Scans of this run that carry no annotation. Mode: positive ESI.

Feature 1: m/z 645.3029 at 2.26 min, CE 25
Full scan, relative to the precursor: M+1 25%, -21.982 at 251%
465.237 | 100
286.992 | 44
645.300 | 36

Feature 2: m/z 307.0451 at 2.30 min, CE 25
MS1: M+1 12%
307.043 | 100
175.003 | 65
175.024 | 42
90.978 | 27
289.181 | 21
230.995 | 20
110.918 | 17
271.170 | 16
289.221 | 15
191.109 | 14
170.080 | 13

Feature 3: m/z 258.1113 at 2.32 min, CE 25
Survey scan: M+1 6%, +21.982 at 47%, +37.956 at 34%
104.108 | 100
258.113 | 35
184.074 | 5
125.001 | 5

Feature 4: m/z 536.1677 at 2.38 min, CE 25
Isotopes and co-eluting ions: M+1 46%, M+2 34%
299.063 | 100
415.039 | 26
167.056 | 22
359.030 | 14
184.074 | 12
104.108 | 11
281.052 | 10
344.978 | 9
503.106 | 8
149.045 | 7
239.096 | 7
91.058 | 4
477.224 | 4

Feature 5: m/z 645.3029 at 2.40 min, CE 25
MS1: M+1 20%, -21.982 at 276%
465.237 | 100
286.991 | 40
645.300 | 38
465.312 | 5

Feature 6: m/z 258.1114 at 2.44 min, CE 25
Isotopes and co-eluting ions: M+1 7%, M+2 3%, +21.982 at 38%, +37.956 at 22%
104.108 | 100
258.113 | 36
184.074 | 7
125.000 | 5

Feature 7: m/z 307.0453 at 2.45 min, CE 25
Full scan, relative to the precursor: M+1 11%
307.046 | 100
175.002 | 99
90.978 | 89
289.180 | 89
175.024 | 85
95.086 | 57
177.061 | 38
125.949 | 37
219.790 | 36
164.921 | 35
271.172 | 35

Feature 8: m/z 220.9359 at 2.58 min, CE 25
90.978 | 100
203.180 | 5
123.080 | 4
95.086 | 4
133.101 | 4
119.086 | 4

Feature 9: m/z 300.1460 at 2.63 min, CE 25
300.146 | 100
164.030 | 3
97.103 | 3
265.218 | 3
133.087 | 3
258.944 | 3
204.934 | 3
215.188 | 3
83.086 | 3
89.060 | 2
294.967 | 2
88.866 | 2

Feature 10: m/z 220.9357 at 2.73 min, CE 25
90.977 | 100
95.086 | 4

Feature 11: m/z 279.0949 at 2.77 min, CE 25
149.024 | 100
279.094 | 21
95.086 | 5
81.071 | 4

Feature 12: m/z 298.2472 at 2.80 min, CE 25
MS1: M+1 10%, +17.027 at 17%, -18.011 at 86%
280.234 | 100
262.225 | 44
95.086 | 39
269.305 | 29
121.102 | 28
106.075 | 27

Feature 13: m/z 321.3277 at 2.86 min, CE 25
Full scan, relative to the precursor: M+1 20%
321.328 | 100
226.779 | 4
253.012 | 3
191.078 | 2
191.043 | 2
293.003 | 2
110.914 | 2
276.725 | 1
128.139 | 1
219.018 | 1

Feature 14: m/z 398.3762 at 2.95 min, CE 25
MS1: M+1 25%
301.552 | 100
87.645 | 94
230.122 | 92
87.310 | 89
361.734 | 80
282.228 | 74
144.356 | 73

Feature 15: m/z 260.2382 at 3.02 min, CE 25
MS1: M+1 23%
260.238 | 100
236.951 | 2
104.108 | 2
225.114 | 2
214.858 | 1
190.006 | 1

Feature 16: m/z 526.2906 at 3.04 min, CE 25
465.237 | 100
526.289 | 77
184.074 | 73
104.108 | 71
185.078 | 32
105.111 | 22
167.980 | 22
508.368 | 20
186.079 | 20
341.306 | 8
483.250 | 7
86.097 | 5
89.061 | 4

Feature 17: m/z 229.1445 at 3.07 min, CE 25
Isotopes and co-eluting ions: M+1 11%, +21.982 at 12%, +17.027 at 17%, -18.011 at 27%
109.102 | 100
229.143 | 73
173.118 | 45
81.071 | 12
137.060 | 12
137.097 | 11
155.107 | 11
169.088 | 10
147.118 | 9
95.087 | 9
165.129 | 8
127.076 | 7
109.066 | 7
83.087 | 6
111.082 | 6

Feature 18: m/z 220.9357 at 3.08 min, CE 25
90.978 | 100
81.071 | 5
95.086 | 4

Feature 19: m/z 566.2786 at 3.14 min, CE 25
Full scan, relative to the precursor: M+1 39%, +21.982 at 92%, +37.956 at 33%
477.230 | 100
520.271 | 53
495.241 | 9
459.224 | 9
425.325 | 8
283.283 | 8
335.944 | 6
148.893 | 6
452.713 | 6
168.927 | 6
377.850 | 6

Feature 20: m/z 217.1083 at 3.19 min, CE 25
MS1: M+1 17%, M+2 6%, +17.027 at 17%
217.107 | 100
173.082 | 65
155.071 | 53
111.045 | 37
143.071 | 25
80.949 | 10
129.055 | 8
199.097 | 8
161.081 | 7
133.102 | 6
83.050 | 5
89.060 | 5
161.133 | 4
119.087 | 4
101.060 | 4
90.978 | 4
97.065 | 4
109.102 | 4
95.086 | 4
125.097 | 4
153.091 | 4
175.148 | 4
135.117 | 4
121.102 | 4
125.060 | 3
138.890 | 3
147.117 | 3
91.055 | 3

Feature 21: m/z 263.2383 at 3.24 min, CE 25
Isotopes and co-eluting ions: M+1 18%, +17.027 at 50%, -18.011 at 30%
263.237 | 100
245.227 | 61
95.087 | 31
81.071 | 22
109.102 | 17
133.102 | 16
123.118 | 16
147.118 | 13
121.102 | 12
161.133 | 12
107.086 | 10
175.150 | 9
119.086 | 9
189.165 | 9
135.118 | 9
164.922 | 9
163.149 | 8
165.165 | 8
93.071 | 8
149.134 | 8
137.133 | 8
179.181 | 6
97.066 | 5
91.055 | 5
83.086 | 5
204.838 | 5
137.097 | 4
217.196 | 4

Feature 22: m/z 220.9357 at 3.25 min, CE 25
90.978 | 100

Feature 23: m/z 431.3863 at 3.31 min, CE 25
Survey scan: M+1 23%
294.879 | 100
81.071 | 57
361.025 | 56
230.200 | 53
107.086 | 47

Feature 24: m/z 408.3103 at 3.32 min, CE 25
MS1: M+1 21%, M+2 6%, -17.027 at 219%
250.179 | 100
81.019 | 67
195.124 | 39
266.172 | 38
367.237 | 31
90.978 | 29
94.027 | 24
351.231 | 22
279.269 | 19
293.123 | 19
213.269 | 18
281.307 | 18

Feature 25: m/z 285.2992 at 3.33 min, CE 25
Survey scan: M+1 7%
285.299 | 100
95.086 | 7
164.921 | 6
243.161 | 6
249.186 | 5
85.102 | 5
81.071 | 4
109.102 | 4
221.190 | 4
123.118 | 3
267.196 | 3
229.840 | 3
249.215 | 3
83.086 | 3
135.118 | 3
239.201 | 2
137.097 | 2
110.917 | 2
76.942 | 2

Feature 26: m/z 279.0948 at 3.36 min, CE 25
149.024 | 100
279.094 | 21
95.086 | 5
81.071 | 5
80.949 | 4

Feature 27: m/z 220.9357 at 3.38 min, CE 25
90.978 | 100

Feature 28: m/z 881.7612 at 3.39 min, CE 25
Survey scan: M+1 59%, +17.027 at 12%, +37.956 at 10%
881.758 | 100
580.539 | 10
625.509 | 9
579.535 | 9
599.505 | 9
608.574 | 8
369.741 | 5
97.971 | 5
445.868 | 5

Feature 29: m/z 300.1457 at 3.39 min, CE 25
300.146 | 100
204.934 | 5
169.987 | 4
81.071 | 4
276.955 | 4
234.962 | 3
95.086 | 3
89.060 | 3
133.086 | 3
97.102 | 3
195.037 | 3
83.086 | 3
102.860 | 3

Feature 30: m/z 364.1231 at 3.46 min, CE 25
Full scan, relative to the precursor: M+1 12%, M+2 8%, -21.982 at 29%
364.124 | 100
344.363 | 36
247.813 | 32
172.847 | 31

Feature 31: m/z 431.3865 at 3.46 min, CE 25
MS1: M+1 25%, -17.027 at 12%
294.880 | 100
164.920 | 75
299.101 | 74
87.996 | 63
167.173 | 59
79.935 | 58
329.786 | 58
327.942 | 57

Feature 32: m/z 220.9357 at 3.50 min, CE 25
90.978 | 100

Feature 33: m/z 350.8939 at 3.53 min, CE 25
90.978 | 100
282.906 | 39
171.120 | 34
262.254 | 23
229.238 | 20
229.261 | 19
110.919 | 17
166.206 | 15
300.918 | 15
125.835 | 14

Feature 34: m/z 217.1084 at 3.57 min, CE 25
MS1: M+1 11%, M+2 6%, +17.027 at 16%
217.107 | 100
155.071 | 46
173.082 | 45
111.045 | 28
143.071 | 23
129.055 | 10
80.949 | 10
199.097 | 7
97.065 | 6
101.060 | 6
125.060 | 5
161.081 | 5
147.117 | 5
83.050 | 4
133.103 | 4
161.133 | 4
119.086 | 3
153.091 | 3
121.101 | 3
85.065 | 3
79.055 | 3
125.098 | 3
90.977 | 3
110.921 | 3
95.086 | 3
81.071 | 2
144.873 | 2
107.086 | 2

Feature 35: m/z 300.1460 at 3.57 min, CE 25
300.146 | 100
264.241 | 3
81.071 | 3
164.030 | 3
83.086 | 3
204.934 | 3
246.229 | 2
110.916 | 2

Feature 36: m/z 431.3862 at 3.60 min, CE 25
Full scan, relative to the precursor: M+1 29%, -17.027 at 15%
294.878 | 100
226.952 | 50
384.471 | 37
164.921 | 32
90.978 | 31
279.804 | 29

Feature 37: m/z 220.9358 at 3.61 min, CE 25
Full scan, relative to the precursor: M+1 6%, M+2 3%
90.978 | 100

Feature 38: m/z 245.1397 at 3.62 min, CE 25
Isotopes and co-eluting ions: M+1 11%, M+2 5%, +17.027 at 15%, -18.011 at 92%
189.113 | 100
245.138 | 96
125.097 | 85
97.102 | 50
113.965 | 27
107.087 | 25
121.102 | 24
171.103 | 23
133.102 | 23
83.086 | 21
147.118 | 17
227.129 | 17
81.071 | 16
111.081 | 14
163.149 | 14
93.071 | 14
131.975 | 13
161.132 | 13
95.087 | 13
175.149 | 12
149.134 | 12
135.081 | 12
189.164 | 12
76.876 | 12
165.014 | 9

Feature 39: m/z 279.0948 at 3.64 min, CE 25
149.024 | 100
279.094 | 22
95.086 | 5
81.071 | 5

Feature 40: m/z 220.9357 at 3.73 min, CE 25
90.978 | 100

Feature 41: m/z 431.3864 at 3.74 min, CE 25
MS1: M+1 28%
294.880 | 100
158.964 | 40
164.922 | 39
226.952 | 34
110.913 | 34
229.015 | 31

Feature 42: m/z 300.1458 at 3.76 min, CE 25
300.146 | 100
246.232 | 4
133.087 | 4
89.060 | 4
164.029 | 4
228.208 | 2
120.003 | 2
83.078 | 2
97.102 | 2

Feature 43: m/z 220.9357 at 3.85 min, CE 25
90.978 | 100

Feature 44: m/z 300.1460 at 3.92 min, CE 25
300.145 | 100
133.087 | 4
204.935 | 3
98.106 | 3
102.038 | 3
169.985 | 3
246.230 | 3
97.102 | 3
256.802 | 3
180.828 | 2
234.963 | 2
283.181 | 2
75.039 | 2

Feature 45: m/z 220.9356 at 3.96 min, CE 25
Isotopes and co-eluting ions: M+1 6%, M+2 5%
90.978 | 100

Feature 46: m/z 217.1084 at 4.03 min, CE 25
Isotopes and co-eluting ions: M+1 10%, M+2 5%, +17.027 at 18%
217.106 | 100
155.071 | 43
173.082 | 41
111.045 | 24
143.071 | 21
80.949 | 11
199.097 | 7
129.055 | 7
161.081 | 7
97.066 | 5
83.050 | 4
161.133 | 4
133.102 | 3
125.060 | 3
89.060 | 3
101.061 | 3
135.117 | 3
121.102 | 3
147.117 | 3
153.092 | 3
90.977 | 2
85.066 | 2
119.086 | 2
110.917 | 2

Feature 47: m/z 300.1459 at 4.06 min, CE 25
300.146 | 100
234.961 | 4
110.924 | 3
83.086 | 3
95.086 | 3
265.183 | 3
264.240 | 3
89.061 | 2
144.884 | 2

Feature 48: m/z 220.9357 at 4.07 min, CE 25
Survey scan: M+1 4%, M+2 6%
90.978 | 100

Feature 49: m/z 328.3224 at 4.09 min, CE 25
328.321 | 100
283.263 | 42
98.985 | 28
293.210 | 21
275.203 | 19
95.086 | 18
272.230 | 17
283.177 | 15
83.086 | 13
215.832 | 13
197.813 | 13

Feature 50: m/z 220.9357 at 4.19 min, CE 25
90.978 | 100

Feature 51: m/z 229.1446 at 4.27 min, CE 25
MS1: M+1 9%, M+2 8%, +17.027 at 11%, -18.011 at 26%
109.102 | 100
229.144 | 82
173.118 | 36
147.118 | 14
169.087 | 14
81.071 | 13
83.086 | 12
123.082 | 12
155.107 | 12
137.061 | 11
137.097 | 10
119.086 | 8
165.129 | 7
123.118 | 7
109.065 | 7
95.086 | 5
193.087 | 5

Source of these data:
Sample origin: Mus musculus
Mass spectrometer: Thermo Q Exactive Plus Orbitrap
Study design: Hepatic lipidomics in mice tests how overexpressed LBP (LBP knock-in) changes liver lipid composition on normal or 16-week high-fat diet. A second set compares wild-type mice after 24 h fasting with and without 3 h N-acetylcysteine treatment.
Material: liver
Time: 16 weeks
Treatment: normal diet
Genotype: wild type
Method: positive mode, reversed phase C18
Project: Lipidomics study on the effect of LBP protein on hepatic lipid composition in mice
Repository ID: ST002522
